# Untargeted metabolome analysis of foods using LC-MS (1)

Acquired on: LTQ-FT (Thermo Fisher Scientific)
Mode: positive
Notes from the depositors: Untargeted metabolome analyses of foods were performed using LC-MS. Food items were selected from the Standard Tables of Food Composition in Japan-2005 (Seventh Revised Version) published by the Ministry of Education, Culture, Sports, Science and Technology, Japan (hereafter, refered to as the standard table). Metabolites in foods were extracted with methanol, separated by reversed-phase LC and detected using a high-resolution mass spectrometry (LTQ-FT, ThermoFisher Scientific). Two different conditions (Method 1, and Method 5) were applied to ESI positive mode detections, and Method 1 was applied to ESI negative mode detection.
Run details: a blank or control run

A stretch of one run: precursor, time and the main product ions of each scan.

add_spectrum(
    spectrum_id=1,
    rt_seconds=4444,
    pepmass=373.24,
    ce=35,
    mz=[355.45, 354.84, 349.81, 337.53, 299.34, 281.18, 271.32, 264.66, 259.28, 257.01, 242.77, 242.13, 217.48, 211.60],
    intensity=[999, 321, 94, 198, 73, 362, 83, 264, 103, 151, 124, 111, 138, 101]
)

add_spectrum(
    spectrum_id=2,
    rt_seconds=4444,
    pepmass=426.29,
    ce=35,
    mz=[411.31, 373.15, 220.91, 215.29, 200.31],
    intensity=[999, 244, 147, 201, 292]
)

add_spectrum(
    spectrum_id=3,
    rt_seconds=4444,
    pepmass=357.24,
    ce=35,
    mz=[339.28, 321.51, 316.20, 315.60, 263.26, 245.24, 241.11],
    intensity=[999, 86, 61, 92, 73, 103, 79]
)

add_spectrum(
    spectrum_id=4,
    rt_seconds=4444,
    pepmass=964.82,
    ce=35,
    mz=[763.87, 716.57],
    intensity=[999, 485]
)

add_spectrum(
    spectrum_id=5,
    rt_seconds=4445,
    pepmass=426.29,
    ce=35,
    mz=[408.36, 407.64, 385.54, 359.12, 357.08, 338.99, 307.03, 302.87, 295.19, 281.39, 266.25, 195.13, 161.23, 136.56],
    intensity=[999, 610, 336, 168, 190, 505, 384, 173, 190, 671, 168, 145, 345, 152]
)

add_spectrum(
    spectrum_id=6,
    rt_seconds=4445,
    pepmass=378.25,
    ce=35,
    mz=[368.59, 360.53, 343.25, 339.51, 337.27, 250.27, 246.09, 241.35, 221.18, 171.09, 147.10, 137.07, 133.32, 128.66],
    intensity=[105, 999, 216, 162, 97, 98, 120, 103, 111, 93, 111, 146, 181, 188]
)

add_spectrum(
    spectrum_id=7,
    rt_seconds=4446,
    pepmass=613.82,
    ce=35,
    mz=[596.16, 585.45, 555.00, 455.57, 389.27, 267.54, 219.38, 217.08],
    intensity=[872, 738, 921, 464, 481, 999, 673, 375]
)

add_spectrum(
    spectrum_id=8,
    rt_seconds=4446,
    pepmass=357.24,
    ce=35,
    mz=[340.22, 339.24, 321.27, 245.20, 184.93],
    intensity=[57, 999, 50, 71, 46]
)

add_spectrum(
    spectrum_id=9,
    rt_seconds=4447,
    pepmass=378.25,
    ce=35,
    mz=[361.01, 360.18, 349.90, 343.34, 342.60, 320.06, 288.84, 278.44, 219.26, 216.91, 180.96, 138.99, 135.19, 130.93],
    intensity=[976, 999, 242, 230, 419, 331, 170, 151, 217, 223, 115, 125, 213, 300]
)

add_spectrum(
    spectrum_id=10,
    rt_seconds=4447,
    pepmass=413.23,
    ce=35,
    mz=[396.24, 395.40, 328.81, 311.05, 307.40, 291.00, 285.04, 283.37, 276.06, 265.27, 262.30, 257.20, 255.37, 239.21],
    intensity=[250, 999, 149, 166, 220, 283, 149, 140, 100, 126, 115, 102, 120, 94]
)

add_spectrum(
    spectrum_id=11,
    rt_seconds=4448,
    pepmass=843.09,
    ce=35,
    mz=[616.46],
    intensity=[999]
)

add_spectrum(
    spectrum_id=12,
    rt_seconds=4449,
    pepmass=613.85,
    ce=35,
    mz=[596.28, 577.44, 572.05, 555.69, 554.06, 530.36, 509.26, 269.20],
    intensity=[113, 597, 308, 192, 241, 999, 216, 198]
)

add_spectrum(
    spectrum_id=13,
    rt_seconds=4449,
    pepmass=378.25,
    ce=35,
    mz=[361.23, 360.45, 289.24, 247.21, 218.12, 197.24, 112.96],
    intensity=[577, 999, 565, 205, 271, 841, 245]
)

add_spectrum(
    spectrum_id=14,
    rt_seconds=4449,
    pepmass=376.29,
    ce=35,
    mz=[359.15, 358.23, 347.13, 323.02, 281.23, 233.30, 122.07, 109.36],
    intensity=[999, 226, 299, 213, 297, 640, 151, 230]
)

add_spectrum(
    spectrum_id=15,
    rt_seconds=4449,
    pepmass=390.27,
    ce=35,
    mz=[373.36, 372.02, 358.80, 355.21, 349.37, 341.23, 296.18, 283.15, 277.16, 274.16, 264.21, 213.19, 209.36, 141.23],
    intensity=[342, 521, 181, 737, 79, 999, 100, 101, 70, 80, 220, 297, 110, 69]
)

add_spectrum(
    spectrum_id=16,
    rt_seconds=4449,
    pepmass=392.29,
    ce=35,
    mz=[375.45, 361.28, 343.07, 283.27, 279.17, 263.91, 261.49, 209.88, 175.43, 167.05, 148.91],
    intensity=[130, 230, 999, 271, 157, 200, 206, 104, 202, 247, 370]
)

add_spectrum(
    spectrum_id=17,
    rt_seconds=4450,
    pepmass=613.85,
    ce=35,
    mz=[604.42, 595.87, 567.33, 532.24, 392.23, 366.96, 293.18],
    intensity=[999, 177, 341, 288, 834, 569, 434]
)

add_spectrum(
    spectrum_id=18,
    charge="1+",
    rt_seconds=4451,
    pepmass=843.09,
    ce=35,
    mz=[826.35, 806.12, 707.82, 684.43, 562.66],
    intensity=[474, 394, 315, 318, 999]
)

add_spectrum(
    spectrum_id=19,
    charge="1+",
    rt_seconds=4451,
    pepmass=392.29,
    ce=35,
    mz=[375.39, 374.18, 343.11, 279.98, 278.91, 259.88, 177.10, 167.93, 166.99, 155.07, 150.02, 148.94, 145.23, 112.70],
    intensity=[447, 215, 859, 553, 290, 523, 369, 169, 648, 162, 999, 419, 235, 94]
)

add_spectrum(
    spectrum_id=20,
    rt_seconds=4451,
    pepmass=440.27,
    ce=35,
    mz=[403.58, 380.06, 353.05, 323.01, 234.70, 214.51],
    intensity=[368, 999, 219, 378, 209, 239]
)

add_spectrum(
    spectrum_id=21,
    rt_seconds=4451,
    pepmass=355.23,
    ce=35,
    mz=[337.25, 319.24, 313.83, 207.08, 203.09, 119.15],
    intensity=[999, 89, 230, 46, 51, 42]
)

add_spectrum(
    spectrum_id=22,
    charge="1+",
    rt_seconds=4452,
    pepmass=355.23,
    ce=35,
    mz=[338.12, 337.29, 332.01, 314.04, 313.34, 284.45, 243.36, 235.09, 207.26, 189.36],
    intensity=[93, 999, 40, 41, 42, 41, 84, 44, 55, 41]
)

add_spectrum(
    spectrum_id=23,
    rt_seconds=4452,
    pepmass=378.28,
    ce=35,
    mz=[361.48, 360.43, 356.68, 343.19, 334.15, 325.49, 319.12, 239.03, 213.03, 183.07, 157.17, 139.18, 127.11, 123.32],
    intensity=[331, 999, 471, 173, 580, 188, 240, 425, 202, 234, 424, 292, 193, 253]
)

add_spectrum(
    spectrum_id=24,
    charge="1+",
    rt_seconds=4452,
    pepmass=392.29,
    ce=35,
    mz=[374.32, 361.03, 347.52, 289.16, 280.01, 278.94, 265.12, 261.27, 196.84, 187.08, 167.12, 150.06, 148.81, 142.94],
    intensity=[896, 139, 160, 143, 512, 277, 136, 671, 166, 155, 165, 488, 999, 159]
)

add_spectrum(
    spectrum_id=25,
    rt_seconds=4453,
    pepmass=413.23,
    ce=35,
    mz=[395.35, 394.25, 377.36, 372.00, 340.91, 324.41, 319.50, 311.48, 285.15, 270.94, 265.34, 263.18, 213.27, 209.19],
    intensity=[999, 192, 180, 183, 209, 146, 463, 237, 538, 400, 209, 166, 143, 179]
)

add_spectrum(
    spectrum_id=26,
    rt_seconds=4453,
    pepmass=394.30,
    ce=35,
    mz=[377.25, 376.20, 351.02, 348.07, 320.99, 319.21, 302.98, 295.07, 292.23, 289.90, 250.05, 228.93, 141.15, 126.93],
    intensity=[999, 172, 163, 303, 68, 147, 214, 74, 64, 126, 104, 81, 292, 141]
)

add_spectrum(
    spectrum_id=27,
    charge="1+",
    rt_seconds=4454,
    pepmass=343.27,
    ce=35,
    mz=[325.34, 151.22],
    intensity=[999, 41]
)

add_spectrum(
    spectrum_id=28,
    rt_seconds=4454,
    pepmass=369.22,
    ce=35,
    mz=[355.58, 351.35, 340.93, 309.42, 308.79, 299.08, 295.38, 281.42, 280.74, 267.23, 221.16, 219.16, 178.97, 136.28],
    intensity=[138, 999, 114, 301, 145, 105, 129, 232, 323, 306, 148, 224, 173, 91]
)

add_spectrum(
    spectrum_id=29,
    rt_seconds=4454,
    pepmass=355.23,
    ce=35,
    mz=[337.23, 319.14, 313.84, 297.30, 243.39, 199.11, 163.16],
    intensity=[999, 51, 298, 76, 84, 45, 44]
)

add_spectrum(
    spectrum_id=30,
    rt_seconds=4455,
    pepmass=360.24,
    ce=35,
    mz=[342.98, 342.18, 325.17, 323.87, 311.15, 304.23, 289.26, 288.27, 266.24, 251.06, 219.22, 210.86, 189.18, 164.67],
    intensity=[338, 999, 482, 164, 579, 412, 376, 199, 211, 318, 149, 759, 209, 234]
)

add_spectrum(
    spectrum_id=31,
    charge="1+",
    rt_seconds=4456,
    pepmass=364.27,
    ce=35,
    mz=[354.77, 347.04, 345.97, 335.24, 328.79, 326.53, 295.11, 277.22, 267.39, 151.01, 136.79, 133.10, 127.03, 117.16],
    intensity=[999, 823, 395, 141, 444, 349, 537, 251, 223, 216, 159, 197, 221, 299]
)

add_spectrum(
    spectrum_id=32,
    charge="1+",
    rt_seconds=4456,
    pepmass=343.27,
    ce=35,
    mz=[325.30],
    intensity=[999]
)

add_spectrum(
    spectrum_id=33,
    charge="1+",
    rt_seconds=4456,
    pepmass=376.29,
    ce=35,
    mz=[359.18, 358.18, 345.25, 341.21, 327.12, 322.84, 314.14, 312.85, 299.23, 275.99, 229.38, 219.14, 207.29, 183.10],
    intensity=[552, 474, 112, 999, 222, 113, 105, 212, 80, 84, 164, 134, 56, 202]
)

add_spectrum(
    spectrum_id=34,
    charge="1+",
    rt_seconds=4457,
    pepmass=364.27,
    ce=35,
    mz=[346.87, 346.15, 328.74, 295.11, 241.33, 237.32, 232.21, 195.21, 187.36, 165.18, 155.14, 132.90, 127.06, 117.17],
    intensity=[292, 999, 572, 274, 178, 176, 176, 198, 111, 124, 140, 197, 122, 122]
)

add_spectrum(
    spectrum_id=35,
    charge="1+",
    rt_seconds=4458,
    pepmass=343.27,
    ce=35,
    mz=[325.33],
    intensity=[999]
)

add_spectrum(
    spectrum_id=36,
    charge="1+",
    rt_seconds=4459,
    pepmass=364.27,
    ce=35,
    mz=[347.30, 346.24, 345.14, 328.81, 310.17, 295.35, 281.09, 263.24, 259.68, 219.29, 183.04, 165.14, 135.09, 112.87],
    intensity=[351, 999, 135, 265, 101, 94, 98, 78, 131, 81, 84, 101, 201, 127]
)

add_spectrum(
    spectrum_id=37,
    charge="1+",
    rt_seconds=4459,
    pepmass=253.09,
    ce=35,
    mz=[253.13, 238.95, 236.51, 235.57, 225.97, 224.91, 217.17, 177.13, 169.88, 167.00, 152.74, 151.99, 150.99, 146.95],
    intensity=[999, 77, 65, 70, 25, 92, 42, 28, 23, 24, 30, 354, 238, 22]
)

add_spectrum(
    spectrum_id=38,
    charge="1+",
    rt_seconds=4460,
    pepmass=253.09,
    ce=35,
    mz=[253.14, 237.08, 236.18, 226.04, 225.32, 217.47, 213.10, 211.09, 184.99, 152.07, 151.04, 130.94, 107.91, 62.17],
    intensity=[999, 41, 79, 61, 57, 47, 51, 106, 45, 121, 238, 53, 77, 25]
)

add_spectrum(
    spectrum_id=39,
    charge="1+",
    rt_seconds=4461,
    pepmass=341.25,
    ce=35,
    mz=[323.36],
    intensity=[999]
)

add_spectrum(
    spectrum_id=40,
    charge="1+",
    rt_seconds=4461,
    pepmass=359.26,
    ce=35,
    mz=[341.24, 323.36, 265.20, 251.22],
    intensity=[999, 71, 100, 263]
)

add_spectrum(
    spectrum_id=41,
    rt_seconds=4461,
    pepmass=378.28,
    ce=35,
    mz=[369.06, 360.96, 360.18, 344.32, 337.43, 289.07, 231.91, 216.09, 207.13, 177.13, 171.12, 159.15, 149.04, 125.04],
    intensity=[184, 999, 438, 602, 173, 318, 124, 430, 108, 149, 420, 131, 194, 86]
)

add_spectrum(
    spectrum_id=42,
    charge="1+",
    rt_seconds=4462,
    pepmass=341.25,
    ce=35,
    mz=[323.33, 247.12],
    intensity=[999, 93]
)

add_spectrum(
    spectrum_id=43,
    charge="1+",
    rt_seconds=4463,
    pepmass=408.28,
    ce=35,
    mz=[391.40, 390.42, 381.13, 372.22, 367.17, 364.77, 355.12, 341.32, 337.09, 323.38, 265.29, 214.99, 201.08, 198.93],
    intensity=[170, 734, 184, 130, 293, 162, 216, 999, 174, 155, 108, 189, 334, 130]
)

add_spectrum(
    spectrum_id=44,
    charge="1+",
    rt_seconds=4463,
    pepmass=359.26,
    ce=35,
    mz=[341.31, 324.61, 323.16, 256.85, 251.21, 247.23, 215.23, 202.06, 178.91, 116.49],
    intensity=[999, 81, 176, 74, 163, 58, 43, 65, 42, 44]
)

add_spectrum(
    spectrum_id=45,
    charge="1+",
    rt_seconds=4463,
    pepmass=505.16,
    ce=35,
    mz=[496.40, 487.23, 486.36, 463.84, 461.62, 438.60, 426.93, 417.38, 401.22, 375.41, 344.93, 310.23, 253.10, 196.78],
    intensity=[523, 531, 333, 207, 294, 254, 223, 153, 330, 163, 149, 171, 999, 259]
)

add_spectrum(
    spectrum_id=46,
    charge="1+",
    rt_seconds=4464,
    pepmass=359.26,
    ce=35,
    mz=[341.31, 331.12, 323.48, 314.26, 310.44, 265.24, 251.38, 245.15, 87.81],
    intensity=[999, 94, 160, 85, 51, 95, 168, 121, 133]
)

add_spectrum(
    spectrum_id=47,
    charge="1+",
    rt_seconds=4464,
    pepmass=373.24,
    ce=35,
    mz=[363.90, 356.48, 355.15, 337.44, 336.80, 332.16, 317.25, 285.14, 281.19, 225.30, 160.97],
    intensity=[171, 88, 999, 217, 49, 42, 63, 49, 85, 42, 45]
)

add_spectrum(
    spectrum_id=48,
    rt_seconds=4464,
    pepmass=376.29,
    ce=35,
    mz=[360.57, 358.89, 341.18, 331.43, 327.49, 324.84, 312.48, 298.97, 291.53, 169.19, 135.12],
    intensity=[188, 892, 710, 217, 999, 186, 218, 105, 526, 146, 95]
)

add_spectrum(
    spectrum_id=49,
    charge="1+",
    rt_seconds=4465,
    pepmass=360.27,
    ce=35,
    mz=[343.13, 342.43, 324.93, 293.45, 289.03, 279.01, 241.24, 235.95, 225.17, 223.33, 204.94, 195.23, 193.02, 180.94],
    intensity=[294, 999, 188, 896, 246, 140, 280, 131, 130, 160, 203, 216, 267, 194]
)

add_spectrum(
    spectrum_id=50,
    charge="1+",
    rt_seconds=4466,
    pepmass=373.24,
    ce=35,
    mz=[363.04, 356.06, 355.27, 337.25, 327.14, 299.22, 279.27, 259.82, 256.96, 239.28, 237.29, 172.83, 110.84],
    intensity=[84, 58, 999, 93, 150, 41, 133, 78, 97, 92, 70, 51, 61]
)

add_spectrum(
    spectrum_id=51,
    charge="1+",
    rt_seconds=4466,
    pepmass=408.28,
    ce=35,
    mz=[390.25, 265.26, 255.39],
    intensity=[999, 304, 401]
)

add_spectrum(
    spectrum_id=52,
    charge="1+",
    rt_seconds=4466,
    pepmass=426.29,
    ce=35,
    mz=[409.01, 407.95, 402.05, 385.47, 380.71, 357.22, 293.56, 283.84, 281.52, 245.48, 243.02, 237.29, 226.09, 147.09],
    intensity=[999, 460, 199, 536, 437, 586, 161, 264, 391, 253, 545, 522, 253, 161]
)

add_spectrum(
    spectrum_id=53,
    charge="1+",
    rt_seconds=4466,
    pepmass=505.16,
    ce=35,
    mz=[496.82, 489.64, 488.12, 467.15, 464.24, 440.84, 428.18, 413.05, 317.45, 279.17, 272.83, 253.14, 249.42, 168.92],
    intensity=[499, 640, 125, 350, 679, 338, 267, 287, 142, 231, 247, 999, 327, 439]
)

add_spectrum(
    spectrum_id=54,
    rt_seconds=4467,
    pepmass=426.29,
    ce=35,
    mz=[409.01, 408.10, 406.51, 385.29, 333.47, 312.44, 290.34, 281.00, 221.21, 132.99],
    intensity=[999, 375, 97, 278, 250, 209, 89, 150, 100, 149]
)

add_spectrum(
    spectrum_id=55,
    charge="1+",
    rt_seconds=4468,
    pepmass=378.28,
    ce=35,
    mz=[361.10, 360.18, 344.07, 342.73, 327.28, 320.39, 270.75, 265.32, 254.24, 150.95, 144.84, 135.13, 133.01, 127.18],
    intensity=[999, 191, 359, 186, 117, 79, 149, 84, 116, 86, 233, 64, 79, 160]
)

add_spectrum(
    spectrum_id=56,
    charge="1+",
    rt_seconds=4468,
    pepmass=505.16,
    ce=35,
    mz=[487.33, 486.33, 469.44, 468.47, 463.30, 423.13, 417.16, 405.38, 361.67, 297.41, 287.06, 275.28, 253.01, 246.27],
    intensity=[235, 826, 786, 453, 205, 226, 835, 803, 226, 688, 242, 360, 999, 252]
)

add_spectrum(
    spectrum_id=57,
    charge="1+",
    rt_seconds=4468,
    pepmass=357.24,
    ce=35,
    mz=[339.30, 321.34, 263.10, 245.25],
    intensity=[999, 42, 45, 63]
)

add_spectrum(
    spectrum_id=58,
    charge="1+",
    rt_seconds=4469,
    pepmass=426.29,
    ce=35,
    mz=[408.28, 395.43, 385.36, 383.44, 380.17, 275.65, 263.28, 181.14, 172.96, 138.89],
    intensity=[506, 579, 189, 637, 340, 999, 537, 616, 405, 263]
)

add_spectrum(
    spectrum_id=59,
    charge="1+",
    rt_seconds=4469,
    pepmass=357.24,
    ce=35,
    mz=[339.24, 297.24, 263.46, 250.90, 245.48, 221.23],
    intensity=[999, 48, 59, 61, 45, 49]
)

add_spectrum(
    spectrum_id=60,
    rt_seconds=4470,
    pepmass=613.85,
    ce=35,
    mz=[596.12, 595.47, 567.03, 558.13, 514.23, 461.02, 443.32, 441.56, 424.84, 423.26, 249.13],
    intensity=[430, 999, 300, 748, 477, 659, 589, 383, 227, 301, 262]
)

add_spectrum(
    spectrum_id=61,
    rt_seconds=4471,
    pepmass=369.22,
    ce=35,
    mz=[361.37, 351.22, 327.90, 311.19, 309.33, 297.50, 282.06, 281.08, 275.41, 267.25, 193.28, 179.04, 125.00, 121.04],
    intensity=[222, 999, 173, 184, 236, 287, 230, 585, 199, 205, 170, 398, 250, 159]
)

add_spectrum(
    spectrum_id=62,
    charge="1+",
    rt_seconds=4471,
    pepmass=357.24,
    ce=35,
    mz=[339.37, 338.33, 321.51, 315.76, 303.28, 263.33, 249.11, 245.30, 209.11],
    intensity=[999, 140, 50, 125, 51, 44, 49, 67, 45]
)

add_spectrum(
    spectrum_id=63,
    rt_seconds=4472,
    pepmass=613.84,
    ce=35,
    mz=[597.34, 595.88, 579.21, 576.39, 569.44, 556.64, 554.47, 497.18, 400.54, 314.32, 296.28],
    intensity=[43, 999, 144, 190, 43, 109, 129, 282, 121, 135, 121]
)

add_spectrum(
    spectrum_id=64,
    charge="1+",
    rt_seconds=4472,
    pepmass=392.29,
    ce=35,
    mz=[374.71, 357.51, 343.37, 319.28, 306.14, 279.90, 278.77, 260.78, 235.45, 225.26, 168.39, 161.96, 150.13, 126.96],
    intensity=[305, 258, 390, 209, 307, 999, 248, 357, 241, 348, 258, 133, 113, 206]
)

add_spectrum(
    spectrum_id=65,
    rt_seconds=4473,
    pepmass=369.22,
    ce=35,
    mz=[351.17, 337.25, 327.54, 323.22, 295.00, 281.16, 267.21, 251.19, 239.25, 238.13, 211.30, 195.08, 183.00, 178.97],
    intensity=[999, 157, 151, 259, 153, 489, 202, 131, 125, 117, 281, 142, 184, 166]
)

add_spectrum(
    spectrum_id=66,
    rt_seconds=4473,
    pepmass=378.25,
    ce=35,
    mz=[361.23, 360.17, 350.31, 343.10, 308.89, 307.34, 289.00, 237.34, 223.30, 218.84, 208.11, 180.92, 146.96, 113.07],
    intensity=[918, 999, 280, 503, 138, 267, 242, 158, 149, 145, 247, 303, 164, 167]
)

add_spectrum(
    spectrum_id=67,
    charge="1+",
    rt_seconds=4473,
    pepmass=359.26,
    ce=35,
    mz=[351.34, 343.08, 342.25, 324.99, 324.35, 318.96, 315.10, 310.88, 305.35, 293.37, 275.47, 235.38, 165.13, 136.94],
    intensity=[104, 556, 999, 119, 173, 96, 105, 494, 92, 292, 100, 183, 130, 113]
)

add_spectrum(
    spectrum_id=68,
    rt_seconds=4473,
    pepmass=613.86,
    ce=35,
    mz=[595.79, 576.81, 572.24, 571.44, 567.22, 525.50, 523.44, 520.45, 463.28, 401.03, 307.16],
    intensity=[597, 262, 450, 561, 653, 281, 999, 364, 353, 923, 239]
)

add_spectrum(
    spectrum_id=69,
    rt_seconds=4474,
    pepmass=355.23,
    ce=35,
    mz=[345.74, 343.49, 337.22, 319.20, 313.80, 297.30, 261.14, 199.14, 185.11, 154.73],
    intensity=[43, 79, 999, 69, 243, 46, 44, 45, 63, 41]
)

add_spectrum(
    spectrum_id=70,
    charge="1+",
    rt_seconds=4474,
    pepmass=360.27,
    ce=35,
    mz=[343.16, 342.18, 312.30, 311.24, 293.25, 275.44, 274.58, 255.16, 224.94, 209.35, 207.21, 205.21, 168.86, 141.30],
    intensity=[365, 999, 112, 129, 152, 160, 191, 112, 139, 198, 154, 100, 175, 154]
)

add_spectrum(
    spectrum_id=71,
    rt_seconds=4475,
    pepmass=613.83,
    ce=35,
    mz=[598.10, 576.38, 559.90, 553.44, 404.58, 383.94, 319.14, 318.16, 299.37, 202.85],
    intensity=[376, 301, 141, 115, 115, 114, 328, 999, 469, 661]
)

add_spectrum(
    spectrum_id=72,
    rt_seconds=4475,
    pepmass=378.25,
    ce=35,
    mz=[361.19, 360.39, 343.35, 288.96, 278.55, 241.12, 216.16, 193.16, 191.00, 169.46, 167.19, 153.32, 141.00, 126.75],
    intensity=[595, 999, 390, 744, 313, 361, 371, 635, 229, 241, 578, 314, 592, 231]
)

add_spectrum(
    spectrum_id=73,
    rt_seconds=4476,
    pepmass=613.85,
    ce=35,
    mz=[596.25, 499.54, 396.38],
    intensity=[578, 500, 999]
)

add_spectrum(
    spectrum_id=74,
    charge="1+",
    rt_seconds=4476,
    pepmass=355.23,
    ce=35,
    mz=[337.23, 313.84, 311.57, 267.19],
    intensity=[999, 307, 65, 48]
)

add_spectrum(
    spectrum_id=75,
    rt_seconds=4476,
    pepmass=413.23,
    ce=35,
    mz=[395.28, 393.22, 377.52, 325.21, 313.21, 301.36, 299.17, 285.25, 276.50, 271.17, 269.05, 265.09, 255.15, 177.18],
    intensity=[999, 132, 124, 67, 110, 70, 68, 89, 65, 162, 105, 172, 118, 58]
)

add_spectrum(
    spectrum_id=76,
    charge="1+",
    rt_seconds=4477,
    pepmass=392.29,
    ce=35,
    mz=[374.43, 361.39, 356.99, 346.50, 343.06, 279.96, 278.98, 263.57, 261.75, 260.42, 168.01, 167.07, 154.83, 148.97],
    intensity=[719, 251, 351, 258, 890, 491, 999, 405, 311, 279, 605, 290, 340, 824]
)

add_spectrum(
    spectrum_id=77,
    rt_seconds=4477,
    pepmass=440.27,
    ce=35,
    mz=[422.32, 421.40, 405.45, 404.23, 391.29, 387.33, 348.63, 345.39, 298.40, 287.41, 241.07, 211.18, 199.50, 158.81],
    intensity=[927, 217, 207, 689, 427, 222, 385, 300, 364, 281, 293, 508, 999, 137]
)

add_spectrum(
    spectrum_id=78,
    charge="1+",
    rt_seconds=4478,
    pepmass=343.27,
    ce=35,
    mz=[325.27, 307.38],
    intensity=[999, 50]
)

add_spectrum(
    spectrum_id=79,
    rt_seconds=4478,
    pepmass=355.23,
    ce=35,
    mz=[337.19, 313.88, 294.76, 243.03, 225.14],
    intensity=[999, 143, 52, 42, 51]
)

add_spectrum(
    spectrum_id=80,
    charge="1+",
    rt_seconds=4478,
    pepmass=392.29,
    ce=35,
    mz=[375.07, 374.24, 343.21, 327.22, 325.21, 280.13, 279.28, 278.38, 260.29, 225.82, 220.03, 196.65, 168.08, 149.06],
    intensity=[460, 366, 999, 302, 498, 273, 208, 292, 292, 170, 202, 190, 224, 462]
)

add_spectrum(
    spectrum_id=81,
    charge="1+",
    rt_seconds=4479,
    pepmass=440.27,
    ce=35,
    mz=[423.37, 422.20, 413.21, 397.32, 395.27, 394.40, 391.05, 372.92, 358.37, 351.26, 349.39, 311.01, 289.97, 208.98],
    intensity=[999, 794, 191, 361, 191, 153, 198, 299, 291, 274, 246, 150, 156, 234]
)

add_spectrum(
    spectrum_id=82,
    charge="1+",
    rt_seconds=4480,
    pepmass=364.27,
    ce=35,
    mz=[346.49, 345.78, 329.97, 329.12, 300.70, 297.38, 261.36, 191.32, 171.25, 151.11, 140.81, 135.11, 132.19, 104.72],
    intensity=[518, 999, 378, 432, 353, 497, 390, 434, 844, 671, 717, 648, 371, 573]
)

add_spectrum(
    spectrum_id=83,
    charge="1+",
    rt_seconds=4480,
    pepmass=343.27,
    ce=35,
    mz=[325.33],
    intensity=[999]
)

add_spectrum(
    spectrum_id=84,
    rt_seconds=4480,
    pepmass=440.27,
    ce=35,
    mz=[422.11, 386.19, 380.10, 379.45, 354.39, 353.10, 334.11, 295.35, 219.26],
    intensity=[744, 999, 199, 269, 879, 583, 200, 246, 423]
)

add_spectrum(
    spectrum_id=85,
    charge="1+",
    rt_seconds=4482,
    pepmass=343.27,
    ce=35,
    mz=[325.32, 307.21],
    intensity=[999, 62]
)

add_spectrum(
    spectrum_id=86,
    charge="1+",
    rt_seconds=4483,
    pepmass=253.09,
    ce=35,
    mz=[253.07, 244.70, 237.04, 226.25, 213.22, 212.12, 196.84, 169.35, 153.05, 150.89, 148.99, 128.70, 123.02, 108.99],
    intensity=[999, 98, 66, 85, 82, 190, 184, 57, 67, 128, 81, 53, 68, 89]
)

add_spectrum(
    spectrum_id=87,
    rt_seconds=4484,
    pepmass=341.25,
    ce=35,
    mz=[323.24, 305.21],
    intensity=[999, 64]
)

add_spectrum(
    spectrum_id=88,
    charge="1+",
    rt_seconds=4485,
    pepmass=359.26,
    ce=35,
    mz=[341.15, 316.00, 251.26],
    intensity=[999, 50, 85]
)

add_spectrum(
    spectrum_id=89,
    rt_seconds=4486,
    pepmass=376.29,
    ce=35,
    mz=[366.71, 358.28, 344.92, 341.44, 340.31, 321.08, 318.09, 313.01, 279.58, 259.11, 239.07, 237.05, 213.12, 154.66],
    intensity=[553, 999, 406, 480, 778, 158, 173, 423, 948, 590, 173, 187, 539, 490]
)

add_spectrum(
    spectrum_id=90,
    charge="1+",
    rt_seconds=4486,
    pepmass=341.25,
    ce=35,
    mz=[323.33, 295.08, 247.26],
    intensity=[999, 48, 45]
)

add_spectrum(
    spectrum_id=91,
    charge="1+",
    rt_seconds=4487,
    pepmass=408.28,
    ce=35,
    mz=[391.59, 390.81, 373.16, 372.05, 355.14, 330.35, 314.30, 310.95, 307.95, 280.36, 269.20, 221.21, 218.69],
    intensity=[298, 999, 234, 173, 604, 190, 140, 311, 376, 82, 108, 75, 212]
)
